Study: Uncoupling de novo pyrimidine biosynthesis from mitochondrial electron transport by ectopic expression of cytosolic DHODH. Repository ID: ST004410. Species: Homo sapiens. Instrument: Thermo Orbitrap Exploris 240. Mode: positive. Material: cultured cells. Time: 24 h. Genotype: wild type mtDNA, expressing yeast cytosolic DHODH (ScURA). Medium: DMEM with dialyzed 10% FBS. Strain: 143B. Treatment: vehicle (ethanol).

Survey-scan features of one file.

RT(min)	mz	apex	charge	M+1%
1.32	322.238	1.9e5	-	-
1.32	265.180	1.6e5	-	-
1.32	520.341	1.6e5	-	-
1.32	239.200	1.6e5	-	-
1.32	285.206	1.5e5	-	-
1.32	370.173	1.4e5	-	-
1.32	205.086	1.4e5	-	-
1.32	268.139	1.3e5	-	-
1.33	259.169	8.6e5	1	23
1.33	277.180	8.4e5	-	-
1.33	295.190	4.6e5	-	-
1.33	227.200	4.6e5	-	-
1.33	442.316	3.4e5	-	-
1.33	267.195	3.4e5	-	-
1.33	429.248	3.2e5	-	-
1.33	271.227	2.3e5	-	-
1.33	328.321	2.2e5	-	-
1.33	241.216	2.0e5	-	-
1.33	286.238	1.9e5	-	-
1.33	446.275	1.7e5	-	-
1.33	481.348	1.7e5	-	-
1.33	228.232	1.7e5	-	-
1.33	284.295	1.6e5	-	-
1.33	300.217	1.5e5	-	-
1.33	310.201	1.5e5	-	-
1.33	181.159	1.3e5	-	-
1.33	256.175	1.2e5	-	-
1.35	315.174	9.0e5	1	24
1.35	221.117	8.3e5	1	19
1.35	298.274	7.9e5	-	-
1.35	259.190	6.0e5	-	-
1.35	105.070	5.7e5	-	-
1.35	329.154	4.9e5	1	28
1.35	413.253	4.3e5	-	-
1.35	436.355	4.1e5	-	-
1.35	312.217	3.8e5	-	-
1.35	272.186	3.6e5	-	-
1.35	199.169	3.1e5	-	-
1.35	262.144	2.9e5	-	-
1.35	445.233	2.7e5	-	-
